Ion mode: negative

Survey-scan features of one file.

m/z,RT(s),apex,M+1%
381.233,4553,9.7e3,-
595.279,4553,6.8e3,-
632.321,4553,6.1e3,-
1021.224,4555,2.0e3,57
109.481,4555,1.7e3,-
1085.236,4557,2.8e3,-
763.220,4557,1.3e3,-
591.201,4557,1.3e3,-
639.365,4557,1.3e3,-
806.287,4557,1.2e3,-
1088.806,4563,1.6e3,-
769.245,4563,1.3e3,-
731.590,4565,1.4e3,-
433.182,4567,3.0e3,-
653.336,4567,1.2e3,-
554.304,4569,1.8e3,-
1320.659,4569,1.3e3,-
160.957,4571,9.2e3,-
404.906,4573,1.5e3,-
110.480,4573,1.3e3,-
596.890,4575,1.7e3,-
425.259,4577,7.9e3,-
504.850,4578,2.3e3,-
709.387,4578,2.2e3,-
704.864,4578,1.4e3,-
1179.441,4578,1.3e3,-
374.884,4582,1.9e3,-
110.480,4582,1.8e3,-
653.325,4584,1.5e3,-
1119.283,4584,1.5e3,-
945.325,4584,1.5e3,-
665.303,4584,1.4e3,-
1213.264,4584,1.4e3,-
597.264,4584,1.4e3,-
733.584,4584,1.3e3,-
162.954,4586,6.8e3,-
833.363,4586,3.4e3,48
437.668,4586,1.5e3,-
1321.672,4586,1.5e3,-
316.861,4586,1.3e3,-
713.416,4588,1.6e3,-
753.423,4588,1.3e3,-
1088.803,4589,8.9e3,84
1011.642,4589,6.1e3,63
804.510,4589,6.0e3,38
236.642,4589,5.4e3,-
803.586,4589,5.1e3,76
541.271,4589,4.8e3,-
955.580,4589,4.4e3,62
877.603,4589,3.4e3,49
609.259,4589,3.1e3,-
715.238,4589,2.3e3,-
157.762,4589,2.0e3,-
731.961,4591,3.0e3,-
469.285,4593,5.3e3,-
794.954,4597,1.3e4,16
765.169,4599,1.8e3,-
367.190,4600,6.7e3,-
703.518,4600,4.2e3,48
837.559,4600,4.1e3,64
321.211,4600,3.9e3,-
1136.669,4600,1.5e3,-
611.141,4600,1.4e3,-
513.312,4602,3.8e3,-
781.496,4602,3.5e3,60
1042.646,4602,1.9e3,-
541.155,4602,1.7e3,-
759.582,4602,1.5e3,-
109.481,4604,2.2e3,-
957.210,4604,2.0e3,-
1321.656,4604,1.5e3,-
829.181,4606,1.4e3,-
905.553,4607,1.4e3,-
557.338,4609,2.1e3,-
1085.232,4609,2.0e3,-
893.196,4609,1.5e3,-
907.552,4609,1.4e3,-
502.852,4611,3.1e3,-
726.032,4611,1.3e3,-
461.295,4611,1.2e3,-
466.275,4613,1.3e3,-
500.855,4615,1.7e3,-
1061.870,4615,1.5e3,-
594.050,4615,1.3e3,-
1088.803,4616,4.6e3,72
374.884,4618,2.1e3,-
467.233,4618,1.3e3,-
461.918,4625,2.1e3,-
729.281,4625,1.8e3,-
832.342,4627,1.5e3,-
891.307,4629,1.5e3,-
893.300,4629,1.3e3,-
666.063,4631,3.3e3,-
110.480,4631,1.8e3,-
599.311,4633,2.6e3,32
653.325,4633,1.7e3,-
674.407,4634,2.3e3,-
652.422,4636,1.8e3,-
154.426,4636,1.4e3,-
466.906,4640,1.6e3,-
1113.866,4644,1.3e3,-
737.400,4645,6.3e3,33
653.335,4645,1.7e3,-
326.890,4645,1.7e3,-
506.381,4645,1.7e3,-
733.583,4645,1.5e3,-
1321.660,4645,1.4e3,-
766.559,4645,1.3e3,-
303.940,4647,1.3e3,-
742.308,4647,1.3e3,-
658.284,4649,1.7e3,-
588.329,4649,1.5e3,-
1214.685,4649,1.5e3,-
907.553,4649,1.3e3,-
282.900,4650,2.4e3,-
1089.802,4650,1.6e3,-
820.573,4650,1.3e3,-
545.206,4652,2.0e3,-
109.481,4654,2.6e3,-
756.574,4654,1.6e3,-
683.245,4654,1.3e3,-
110.480,4656,1.7e3,-
483.274,4656,1.4e3,-
489.279,4658,1.1e4,27
820.285,4658,2.0e3,-
550.846,4658,1.6e3,-
834.364,4658,1.5e3,-
618.833,4658,1.3e3,-
644.324,4658,1.2e3,-
541.253,4659,7.2e3,-
160.957,4663,1.2e4,-
528.294,4663,2.8e3,-
523.242,4663,2.2e3,-
376.882,4663,1.3e3,-
653.336,4665,1.7e3,-
825.308,4665,1.6e3,-
905.555,4665,1.5e3,-
480.972,4665,1.2e3,-
702.259,4666,1.1e4,-
668.417,4666,2.2e3,-
679.548,4666,1.5e3,-
550.263,4668,3.6e3,-
276.921,4668,2.1e3,-
548.849,4668,1.7e3,-
589.204,4670,1.9e3,58
260.951,4670,1.7e3,-
627.271,4670,1.4e3,-
653.350,4670,1.3e3,-
704.864,4670,1.3e3,-
626.278,4671,2.2e3,-
278.918,4671,1.9e3,-
733.584,4671,1.6e3,-
726.031,4671,1.5e3,-
837.239,4671,1.3e3,-
593.056,4671,1.2e3,-
1049.297,4673,4.8e3,-
944.945,4673,1.4e3,-
804.509,4673,1.4e3,-
1052.299,4675,1.8e3,-
552.066,4675,1.5e3,-
543.249,4677,1.4e3,-
380.977,4677,1.4e3,-
781.445,4678,3.5e3,46
485.284,4680,1.2e3,-
590.056,4682,7.5e3,-
892.322,4682,2.2e3,-
781.957,4682,2.1e3,-
660.041,4682,1.9e3,-
880.950,4682,1.6e3,-
736.242,4682,1.6e3,-
844.952,4684,1.0e4,17
943.319,4684,1.0e4,-
725.361,4684,2.6e3,-
719.197,4684,2.5e3,-
763.220,4684,1.7e3,-
437.668,4684,1.5e3,-
758.606,4684,1.5e3,-
164.951,4684,1.5e3,-
702.545,4684,1.4e3,-
644.324,4684,1.4e3,-
1221.838,4684,1.3e3,-
456.031,4684,1.2e3,-
865.302,4685,7.7e3,-
679.404,4685,4.8e3,-
1119.282,4685,2.0e3,-
655.246,4685,1.5e3,-
661.406,4685,1.5e3,-
697.215,4685,1.4e3,-
780.954,4690,1.1e4,-
110.480,4690,2.0e3,-
1179.439,4690,1.6e3,-
350.099,4690,1.2e3,-
439.284,4690,1.2e3,-
528.903,4692,1.8e3,-
173.114,4692,1.4e3,-
544.281,4692,1.3e3,-
542.255,4694,2.2e3,-
833.341,4694,2.1e3,-
467.233,4694,1.8e3,-
653.337,4694,1.8e3,-
579.395,4694,1.5e3,-
629.234,4695,2.0e3,-
464.278,4697,1.3e4,-
587.259,4699,3.5e3,-
553.253,4699,1.7e3,-
506.380,4699,1.2e3,-
829.325,4701,5.7e3,-
685.582,4701,3.2e3,-
615.272,4701,2.5e3,-
639.362,4701,1.6e3,-
328.887,4701,1.4e3,-
1214.689,4701,1.3e3,-
822.571,4701,1.3e3,-
588.328,4701,1.2e3,-
1320.661,4702,1.6e3,-
404.906,4702,1.6e3,-
653.326,4702,1.6e3,-
1051.295,4704,4.1e3,-
777.272,4704,2.1e3,-
945.323,4704,1.7e3,-
466.275,4704,1.5e3,-
716.598,4704,1.4e3,-
529.287,4704,1.3e3,-
464.909,4707,5.7e3,-
710.265,4707,3.7e3,-
761.225,4707,2.0e3,-
1088.801,4707,1.7e3,103
749.418,4709,1.8e3,-
837.294,4709,1.7e3,-
154.426,4709,1.3e3,-
835.241,4711,1.8e3,-
755.359,4711,1.3e3,-
462.912,4713,1.2e4,-
705.250,4713,4.5e3,-
752.420,4713,3.5e3,-
649.368,4713,2.2e3,-
681.338,4713,2.0e3,-
164.951,4713,1.7e3,-
769.245,4713,1.5e3,-
787.597,4714,1.7e3,61
478.331,4714,1.5e3,-
466.906,4714,1.4e3,-
704.863,4714,1.3e3,-
894.297,4714,1.2e3,-
403.308,4716,3.1e3,-
653.335,4716,1.9e3,-
437.667,4718,1.3e3,-
785.328,4719,1.4e3,-
623.278,4721,8.1e3,-
886.461,4721,3.7e3,-
866.305,4721,3.4e3,-
1034.850,4721,2.8e3,-
761.417,4721,2.4e3,-
761.599,4721,1.7e3,-
642.578,4721,1.3e3,-
683.245,4721,1.3e3,-
1219.843,4723,3.7e3,-
669.258,4723,2.0e3,-
740.310,4723,2.0e3,-
665.304,4723,1.9e3,-
991.690,4723,1.8e3,-
1113.864,4723,1.6e3,-
820.286,4723,1.6e3,-
669.298,4724,1.8e3,-
741.305,4726,3.2e3,-
711.309,4726,2.9e3,-
818.288,4726,2.0e3,-
653.325,4726,1.9e3,-
290.944,4726,1.9e3,-
1036.845,4726,1.8e3,-
1322.662,4726,1.6e3,-
776.277,4726,1.6e3,-
825.309,4726,1.5e3,-
222.956,4727,8.0e3,-
591.200,4727,1.7e3,-
284.897,4727,1.6e3,-
1321.659,4727,1.2e3,-
830.397,4729,3.9e3,-
864.547,4729,3.8e3,-
1217.843,4729,3.5e3,101
762.315,4729,3.2e3,-
679.341,4729,2.8e3,-
1025.865,4729,1.6e3,-
545.206,4729,1.6e3,-
759.583,4729,1.4e3,-
162.954,4731,9.1e3,-
1043.877,4731,5.6e3,-
1033.848,4731,3.8e3,-
867.300,4731,3.1e3,-
109.481,4731,2.9e3,-
417.094,4731,2.7e3,-
891.305,4731,2.7e3,-
575.322,4731,2.6e3,-
729.320,4731,2.2e3,-
905.553,4731,1.6e3,-
771.239,4731,1.4e3,-
804.507,4731,1.3e3,-
668.255,4734,6.3e3,-
522.337,4734,2.4e3,-
1060.866,4734,2.1e3,-
711.269,4734,2.0e3,-
994.942,4734,1.6e3,-
573.325,4736,5.4e3,-
831.399,4736,2.5e3,-
706.253,4736,1.8e3,-
893.298,4736,1.8e3,-
593.357,4737,6.9e3,-
862.549,4737,6.6e3,-
821.567,4737,2.9e3,-
1221.840,4737,1.9e3,-
585.348,4737,1.5e3,-
208.063,4737,1.3e3,-
481.285,4739,4.4e3,-
678.554,4739,2.3e3,-
876.634,4739,2.3e3,-
1179.435,4739,2.3e3,-
865.544,4739,2.2e3,-
933.289,4739,1.9e3,-
731.588,4739,1.9e3,-
287.953,4739,1.8e3,-
506.379,4739,1.3e3,-
755.568,4741,3.8e3,-
657.282,4741,3.6e3,-
887.464,4741,2.2e3,-
756.379,4741,1.7e3,-
726.031,4741,1.3e3,-
207.060,4742,8.5e3,-
863.544,4742,7.0e3,-
819.569,4742,2.6e3,-
730.957,4742,2.2e3,-
760.587,4742,1.4e3,-
465.271,4744,5.8e3,-
875.632,4744,2.3e3,-
1135.666,4744,2.2e3,92
861.546,4746,9.1e3,-
830.328,4746,2.3e3,-
787.596,4746,2.1e3,-
990.688,4746,2.0e3,-
679.548,4746,1.7e3,-
627.271,4746,1.2e3,-
728.276,4747,6.8e3,-
1050.300,4747,2.8e3,-
1112.867,4747,2.6e3,-
290.944,4747,1.6e3,-
580.966,4747,1.6e3,-
739.308,4749,3.9e3,-
835.298,4749,2.1e3,-
574.327,4749,2.1e3,-
653.324,4749,2.1e3,-
870.551,4749,2.0e3,-
678.401,4750,1.1e4,-
1100.691,4750,2.1e3,-
629.233,4750,1.8e3,-
485.283,4750,1.5e3,-
625.275,4752,6.0e3,-
672.336,4752,2.1e3,-
825.306,4754,2.0e3,-
1132.858,4754,1.9e3,-
583.300,4754,1.6e3,-
1061.870,4754,1.5e3,-
991.690,4754,1.3e3,-
566.346,4755,3.2e3,-
504.850,4755,1.6e3,-
830.951,4757,5.1e3,-
677.552,4757,4.3e3,-
831.338,4757,2.9e3,-
1011.307,4757,2.3e3,-
765.559,4757,2.2e3,-
736.242,4757,2.0e3,-
753.361,4757,1.6e3,-
1214.693,4757,1.5e3,-
702.545,4757,1.3e3,-
726.364,4757,1.3e3,-
657.192,4757,1.2e3,-
1035.848,4759,2.5e3,-
589.204,4759,2.0e3,-
733.583,4759,1.8e3,-
820.285,4759,1.6e3,-
328.887,4759,1.6e3,-
769.244,4759,1.6e3,-
531.262,4760,2.6e3,-
264.968,4760,1.5e3,-
755.358,4760,1.4e3,-
1042.881,4762,1.4e3,-
484.079,4763,4.3e3,-
643.321,4763,3.6e3,46
530.899,4763,2.6e3,-
658.043,4763,2.6e3,-
450.318,4763,2.4e3,-
1088.802,4763,1.7e3,-
596.890,4763,1.5e3,-
467.233,4763,1.5e3,-
154.426,4763,1.3e3,-
716.596,4763,1.3e3,-
713.256,4763,1.3e3,-
465.912,4763,1.2e3,-
598.318,4765,6.5e3,-
521.333,4765,5.9e3,-
641.575,4765,2.4e3,57
545.205,4765,1.9e3,-
